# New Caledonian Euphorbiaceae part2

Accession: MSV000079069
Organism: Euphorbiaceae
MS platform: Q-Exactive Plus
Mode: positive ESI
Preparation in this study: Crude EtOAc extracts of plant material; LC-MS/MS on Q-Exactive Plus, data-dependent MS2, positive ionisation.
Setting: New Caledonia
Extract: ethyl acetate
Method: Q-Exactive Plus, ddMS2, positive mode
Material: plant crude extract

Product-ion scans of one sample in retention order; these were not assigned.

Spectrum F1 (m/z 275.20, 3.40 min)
55.0549 → 24,
67.0548 → 26,
69.0704 → 26,
79.0547 → 27,
81.0703 → 54,
83.0859 → 15,
91.0546 → 52,
93.0701 → 41,
95.0858 → 41,
97.0647 → 11,
105.0701 → 84,
107.0496 → 12,
107.0856 → 38,
109.0648 → 10,
109.1014 → 17,
117.0698 → 15,
119.0855 → 85,
121.1011 → 26,
123.0802 → 9,
131.0854 → 29,
133.1011 → 97,
135.0803 → 9,
135.1168 → 16,
137.0962 → 10,
145.1010 → 31,
147.1167 → 81,
149.0959 → 19,
159.1165 → 24,
161.1321 → 18,
163.1118 → 16,
173.1323 → 16,
239.1786 → 10,
245.0438 → 17,
257.1902 → 16,
260.0679 → 18,
275.2000 → 100

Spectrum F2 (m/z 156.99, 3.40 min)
53.9397 → 7,
61.0113 → 5,
72.9377 → 3,
74.9380 → 25,
78.9974 → 19,
92.9484 → 8,
97.0079 → 30,
106.9922 → 87,
110.0716 → 4,
113.9639 → 4,
114.9665 → 3,
115.9641 → 81,
116.0052 → 6,
125.0025 → 100,
126.9553 → 8,
133.9499 → 4,
133.9745 → 15,
144.9662 → 3

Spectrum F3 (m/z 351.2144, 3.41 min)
69.0704 → 6,
79.0218 → 7,
79.0549 → 5,
81.0704 → 7,
83.0495 → 4,
95.0858 → 5,
107.0861 → 6,
131.0863 → 5,
133.1003 → 5,
167.0670 → 6,
273.9263 → 8,
351.2143 → 100

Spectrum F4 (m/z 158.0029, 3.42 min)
55.9350 → 19,
72.9376 → 3,
74.9381 → 4,
78.9975 → 19,
88.9688 → 3,
90.9480 → 5,
97.0079 → 32,
106.9921 → 99,
107.9507 → 4,
114.9716 → 2,
115.9641 → 12,
116.0051 → 2,
117.9349 → 2,
117.9595 → 5,
125.0025 → 100,
128.9507 → 23,
135.9453 → 10,
146.9611 → 7,
153.9556 → 4,
158.0026 → 2

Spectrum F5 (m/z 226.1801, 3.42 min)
55.0548 → 26,
57.0705 → 20,
64.0853 → 20,
67.0548 → 27,
69.0704 → 32,
71.0860 → 13,
79.0546 → 12,
81.0703 → 69,
83.0859 → 74,
85.0652 → 9,
86.0602 → 8,
93.0701 → 23,
95.0859 → 61,
97.0650 → 19,
97.1015 → 48,
100.0759 → 15,
107.0858 → 50,
109.1013 → 12,
110.0967 → 12,
111.0808 → 18,
114.0915 → 13,
121.1012 → 37,
123.1171 → 10,
124.1125 → 15,
125.0961 → 12,
131.0856 → 9,
135.1167 → 12,
138.1277 → 16,
163.1479 → 59,
167.0043 → 8,
173.1324 → 14,
180.1745 → 100,
181.1587 → 15,
181.1777 → 8,
198.1848 → 10,
226.1799 → 36

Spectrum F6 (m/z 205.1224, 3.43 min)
71.0497 → 4,
79.0547 → 3,
81.0703 → 8,
84.9601 → 6,
91.0544 → 4,
93.0701 → 5,
95.0493 → 2,
105.0700 → 14,
107.0859 → 3,
109.0649 → 5,
113.9638 → 4,
117.0702 → 7,
119.0856 → 25,
121.1012 → 19,
129.0698 → 5,
130.0777 → 5,
135.0802 → 5,
135.1170 → 3,
143.0852 → 6,
145.1010 → 100,
146.1041 → 7,
147.0803 → 72,
148.0838 → 2,
159.1166 → 7,
161.0963 → 3,
162.1038 → 5,
163.1116 → 52,
164.1148 → 3,
187.1116 → 12,
205.1221 → 11

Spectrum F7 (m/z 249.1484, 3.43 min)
65.0455 → 6,
79.0547 → 9,
81.0702 → 12,
93.0701 → 4,
95.0858 → 5,
107.0858 → 13,
109.0647 → 9,
111.0441 → 8,
119.0855 → 2,
125.0598 → 6,
135.0807 → 5,
137.0595 → 100,
138.0633 → 4,
147.0807 → 4,
151.0752 → 5,
161.0958 → 2,
185.1319 → 5,
188.9241 → 2,
203.1430 → 2,
203.9384 → 2,
226.9542 → 4

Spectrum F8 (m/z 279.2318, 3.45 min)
55.0547 → 13,
57.0341 → 6,
57.0705 → 7,
61.0112 → 8,
67.0548 → 62,
69.0704 → 29,
71.0497 → 12,
79.0546 → 20,
81.0703 → 100,
83.0859 → 14,
85.0652 → 8,
91.0547 → 7,
93.0702 → 30,
95.0858 → 90,
97.0649 → 10,
97.1012 → 12,
105.0701 → 9,
107.0857 → 22,
109.1013 → 52,
119.0856 → 12,
121.1012 → 25,
123.1168 → 24,
131.0856 → 9,
133.1012 → 13,
135.1165 → 27,
137.1321 → 10,
145.1012 → 11,
147.1170 → 14,
149.0231 → 33,
149.1323 → 11,
159.1169 → 7,
161.1323 → 10,
173.1328 → 8,
210.1237 → 6,
261.2220 → 13,
279.2315 → 12

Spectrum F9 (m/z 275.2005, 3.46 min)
55.0549 → 24,
57.0341 → 7,
67.0548 → 29,
69.0702 → 22,
79.0217 → 7,
79.0546 → 20,
81.0703 → 48,
83.0860 → 18,
91.0545 → 46,
93.0702 → 35,
95.0494 → 8,
95.0858 → 36,
105.0701 → 83,
107.0495 → 8,
107.0859 → 40,
109.0651 → 14,
109.1012 → 23,
117.0698 → 13,
119.0856 → 80,
121.0646 → 8,
121.1012 → 19,
131.0856 → 24,
133.1012 → 84,
135.0809 → 5,
135.1167 → 8,
145.1008 → 30,
147.1166 → 100,
149.0962 → 19,
149.1322 → 7,
159.1167 → 27,
161.1320 → 19,
171.1163 → 7,
173.1321 → 17,
197.0596 → 6,
257.1901 → 8,
275.2000 → 98

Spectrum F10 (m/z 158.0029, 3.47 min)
55.9351 → 17,
72.9377 → 3,
74.9380 → 5,
78.9975 → 19,
88.9687 → 3,
90.9480 → 4,
97.0079 → 31,
106.9922 → 100,
107.9505 → 4,
114.9718 → 3,
115.9642 → 13,
116.0052 → 2,
117.9347 → 2,
117.9596 → 6,
125.0025 → 99,
128.9507 → 22,
133.9745 → 2,
135.9453 → 11,
146.9612 → 7,
153.9556 → 3

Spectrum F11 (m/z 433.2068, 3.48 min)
55.0549 → 8,
83.0496 → 11,
83.0858 → 3,
101.0599 → 4,
111.0442 → 24,
113.0597 → 2,
127.0754 → 7,
129.0545 → 4,
155.0701 → 100,
156.0736 → 4,
173.0807 → 20,
217.1068 → 9

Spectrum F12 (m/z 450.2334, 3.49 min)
55.0548 → 3,
83.0496 → 3,
111.0440 → 14,
155.0701 → 100,
156.0736 → 3,
167.0925 → 3,
173.0808 → 20,
210.0982 → 8,
217.1066 → 18,
433.2053 → 3

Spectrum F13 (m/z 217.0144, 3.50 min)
61.0113 → 13,
79.0216 → 3,
138.9997 → 7,
155.0699 → 4,
157.0108 → 100,
159.0802 → 5,
174.9848 → 5,
217.0142 → 4

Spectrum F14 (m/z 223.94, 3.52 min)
55.9350 → 12,
58.0654 → 3,
60.0813 → 3,
61.0111 → 5,
62.0191 → 100,
71.9297 → 12,
72.9374 → 5,
79.0547 → 4,
90.9479 → 14,
93.0703 → 15,
95.0859 → 3,
105.9173 → 3,
105.9352 → 3,
107.0857 → 2,
114.9480 → 3,
118.9250 → 9,
121.0645 → 10,
132.9582 → 2,
134.9200 → 4,
134.9557 → 3,
136.9351 → 4,
137.0121 → 8,
137.9639 → 5,
146.9959 → 3,
150.9509 → 5,
151.9589 → 3,
154.9473 → 3,
155.9743 → 41,
156.9823 → 13,
159.9457 → 10,
165.0063 → 21,
165.0541 → 19,
177.9558 → 25,
178.9461 → 4,
196.9561 → 5,
200.9727 → 8

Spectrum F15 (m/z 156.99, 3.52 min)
53.9397 → 6,
61.0113 → 4,
72.9376 → 4,
74.9380 → 28,
78.9975 → 17,
92.9484 → 8,
97.0078 → 32,
106.9921 → 88,
110.0714 → 4,
113.9638 → 4,
114.9668 → 3,
115.9641 → 89,
116.0057 → 3,
125.0024 → 100,
126.9554 → 8,
133.9499 → 4,
133.9745 → 18

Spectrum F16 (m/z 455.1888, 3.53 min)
64.9015 → 17,
114.0916 → 2,
395.4753 → 3,
455.1876 → 100

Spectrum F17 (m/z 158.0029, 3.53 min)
55.9350 → 19,
63.0028 → 2,
72.9376 → 3,
74.9380 → 5,
78.9975 → 19,
88.9688 → 3,
90.9481 → 4,
97.0079 → 33,
106.9921 → 100,
107.9506 → 3,
114.9717 → 2,
115.9641 → 11,
117.9595 → 5,
125.0025 → 99,
128.9507 → 21,
135.9452 → 10,
146.9612 → 6,
153.9557 → 3,
158.0027 → 2

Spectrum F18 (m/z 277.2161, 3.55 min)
55.0185 → 19,
55.0549 → 23,
67.0548 → 58,
69.0704 → 35,
71.0860 → 26,
79.0547 → 62,
81.0703 → 66,
83.0861 → 29,
85.0652 → 7,
91.0543 → 23,
93.0702 → 100,
95.0496 → 13,
95.0858 → 45,
97.0650 → 23,
99.0808 → 14,
105.0703 → 29,
107.0856 → 69,
109.1015 → 35,
111.0806 → 33,
119.0856 → 36,
121.1014 → 42,
123.1167 → 7,
131.0854 → 7,
133.1010 → 34,
135.1169 → 44,
145.1009 → 15,
147.1164 → 37,
149.1325 → 27,
151.1118 → 19,
161.1324 → 19,
163.1115 → 20,
163.1477 → 12,
165.1271 → 15,
171.1171 → 15,
179.1429 → 7,
277.2157 → 60

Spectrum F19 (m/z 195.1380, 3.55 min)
55.9350 → 16,
61.0113 → 19,
67.0548 → 35,
68.9976 → 24,
69.0704 → 15,
72.9377 → 11,
79.0215 → 12,
79.0548 → 23,
81.0339 → 14,
81.0703 → 70,
83.0859 → 11,
85.1016 → 18,
90.9480 → 30,
91.0546 → 24,
93.0701 → 45,
95.0859 → 35,
97.0649 → 13,
105.9172 → 17,
107.0857 → 40,
118.9249 → 41,
121.1012 → 11,
125.0961 → 27,
131.0853 → 14,
133.1010 → 35,
135.0441 → 14,
135.1167 → 53,
136.9353 → 21,
149.1321 → 19,
151.9586 → 14,
153.0908 → 100,
157.0108 → 14,
159.1165 → 21,
166.9951 → 41,
177.1273 → 15,
185.0055 → 33,
195.1378 → 16

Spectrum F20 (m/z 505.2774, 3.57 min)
82.9196 → 1,
111.0801 → 1,
277.2259 → 1,
505.2767 → 100

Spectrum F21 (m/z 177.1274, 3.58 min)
55.0185 → 2,
55.0549 → 2,
56.9654 → 2,
67.0548 → 11,
69.0705 → 4,
79.0547 → 12,
81.0339 → 3,
81.0704 → 18,
83.0495 → 3,
83.0859 → 2,
91.0546 → 9,
93.0703 → 28,
95.0496 → 5,
95.0857 → 5,
97.0651 → 4,
105.0702 → 6,
107.0858 → 13,
109.0651 → 3,
117.0335 → 1,
117.0700 → 13,
119.0492 → 4,
119.0855 → 3,
121.0650 → 4,
121.1014 → 8,
128.9509 → 6,
131.0855 → 14,
133.1012 → 26,
135.0804 → 6,
135.1169 → 8,
135.9450 → 2,
145.0281 → 5,
149.0958 → 4,
149.1324 → 14,
159.1168 → 34,
160.1199 → 2,
177.1273 → 100

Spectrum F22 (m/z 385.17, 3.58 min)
72.9377 → 10,
81.0702 → 8,
83.0858 → 4,
90.9481 → 4,
93.0705 → 4,
128.9636 → 9,
130.9789 → 5,
165.0368 → 5,
172.9900 → 4,
201.0365 → 14,
203.0523 → 4,
211.0412 → 5,
213.0209 → 5,
215.0364 → 4,
221.0617 → 4,
223.0409 → 4,
227.0361 → 14,
229.0519 → 55,
237.0568 → 14,
239.0722 → 10,
241.0524 → 14,
243.0312 → 10,
245.0468 → 73,
249.0569 → 16,
255.0670 → 22,
257.0826 → 23,
265.0519 → 11,
267.0676 → 100,
268.0684 → 5,
271.0610 → 5,
273.0419 → 4,
275.0562 → 9,
283.0627 → 4,
283.1117 → 5,
285.0790 → 43,
349.1472 → 32

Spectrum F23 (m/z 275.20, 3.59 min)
55.0548 → 19,
67.0548 → 28,
69.0705 → 26,
71.0497 → 8,
79.0547 → 27,
81.0703 → 68,
83.0859 → 13,
91.0546 → 47,
93.0701 → 43,
95.0860 → 42,
105.0701 → 79,
107.0493 → 8,
107.0857 → 39,
109.0648 → 19,
109.1012 → 15,
117.0702 → 14,
119.0856 → 86,
121.1011 → 23,
131.0855 → 26,
133.1012 → 100,
135.0801 → 7,
135.1164 → 15,
145.1010 → 31,
147.1168 → 65,
149.0957 → 22,
149.1321 → 7,
151.1112 → 6,
157.1011 → 7,
159.1167 → 30,
161.1322 → 19,
163.1113 → 15,
173.1322 → 12,
239.1800 → 15,
253.1103 → 13,
257.1893 → 14,
275.2005 → 94

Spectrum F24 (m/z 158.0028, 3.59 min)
55.9351 → 17,
72.9376 → 3,
74.9380 → 5,
78.9975 → 21,
88.9688 → 3,
90.9481 → 4,
97.0079 → 32,
106.9922 → 100,
107.9505 → 3,
114.9717 → 3,
115.9642 → 13,
117.9595 → 6,
125.0025 → 97,
128.9507 → 22,
133.9745 → 2,
135.9453 → 10,
146.9612 → 6,
153.9556 → 3

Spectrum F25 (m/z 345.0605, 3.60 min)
285.0385 → 12,
301.0320 → 4,
313.0337 → 100,
314.0392 → 13,
315.0130 → 12,
329.0299 → 7,
330.0365 → 91,
331.0412 → 8,
345.0600 → 68

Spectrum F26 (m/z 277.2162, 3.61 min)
55.0184 → 15,
55.0549 → 28,
67.0548 → 58,
69.0704 → 39,
71.0862 → 25,
79.0547 → 58,
81.0703 → 72,
83.0861 → 23,
85.0653 → 6,
91.0544 → 27,
93.0702 → 100,
95.0493 → 7,
95.0859 → 53,
97.0650 → 17,
97.1015 → 15,
99.0807 → 21,
105.0700 → 28,
107.0858 → 75,
109.0648 → 6,
109.1012 → 32,
111.0806 → 15,
119.0856 → 29,
121.1013 → 48,
123.1167 → 7,
131.0856 → 7,
133.1013 → 33,
135.1168 → 53,
145.1009 → 18,
147.1165 → 30,
149.1324 → 33,
151.1117 → 17,
161.1321 → 22,
163.1110 → 19,
163.1482 → 17,
165.1271 → 12,
277.2158 → 76

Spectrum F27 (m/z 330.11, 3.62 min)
176.0928 → 10,
199.0752 → 6,
211.0752 → 7,
212.0833 → 3,
227.0701 → 7,
240.0774 → 4,
241.0489 → 5,
241.0859 → 3,
255.0646 → 7,
256.0725 → 25,
257.0441 → 4,
271.0958 → 7,
272.0671 → 30,
273.0710 → 3,
283.0596 → 5,
284.0674 → 15,
285.0409 → 3,
285.0744 → 5,
287.0908 → 100,
288.0943 → 6,
300.0618 → 3,
301.0696 → 5,
315.0856 → 60,
316.0916 → 13

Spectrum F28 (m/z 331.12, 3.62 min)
176.0927 → 15,
197.0594 → 6,
199.0755 → 7,
211.0751 → 21,
212.0831 → 9,
224.0465 → 7,
227.0693 → 9,
228.0764 → 4,
239.0697 → 5,
240.0772 → 15,
241.0490 → 14,
241.0851 → 7,
243.1014 → 4,
255.0645 → 10,
256.0725 → 84,
257.0442 → 4,
257.0795 → 16,
269.0438 → 5,
271.0956 → 29,
272.0673 → 31,
272.0965 → 3,
273.0710 → 7,
283.0588 → 6,
284.0676 → 27,
285.0744 → 20,
287.0908 → 100,
288.0941 → 24,
299.0905 → 5,
300.0987 → 7,
301.0699 → 16,
315.0857 → 49,
316.0920 → 47

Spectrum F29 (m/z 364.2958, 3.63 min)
60.0562 → 65,
67.0548 → 3,
69.0703 → 25,
72.0559 → 3,
79.0547 → 4,
81.0703 → 57,
84.0560 → 39,
91.0547 → 3,
93.0649 → 2,
93.0700 → 16,
95.0859 → 13,
107.0857 → 13,
109.0651 → 2,
109.1016 → 4,
121.1019 → 2,
133.1010 → 4,
135.1166 → 4,
137.1324 → 4,
151.1116 → 2,
154.0807 → 2,
192.1492 → 9,
196.1808 → 9,
210.1597 → 91,
211.1622 → 4,
212.1753 → 20,
228.1703 → 43,
284.9308 → 2,
337.1941 → 2,
346.2857 → 19,
354.3799 → 2,
364.2952 → 100

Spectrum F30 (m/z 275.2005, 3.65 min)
55.0549 → 15,
67.0548 → 23,
69.0704 → 22,
79.0547 → 20,
81.0703 → 41,
83.0859 → 18,
91.0545 → 38,
93.0701 → 31,
95.0858 → 26,
105.0701 → 70,
107.0495 → 5,
107.0857 → 32,
109.0650 → 13,
109.1017 → 10,
119.0856 → 60,
121.1018 → 18,
123.0807 → 4,
131.0854 → 23,
133.1012 → 100,
134.1046 → 5,
135.1164 → 9,
137.0600 → 5,
143.0855 → 5,
145.1011 → 29,
147.1166 → 51,
149.0962 → 14,
157.1004 → 5,
159.1165 → 25,
161.1317 → 16,
163.1122 → 9,
171.1174 → 6,
173.1324 → 11,
185.1326 → 5,
197.1317 → 5,
257.1899 → 6,
275.2000 → 72
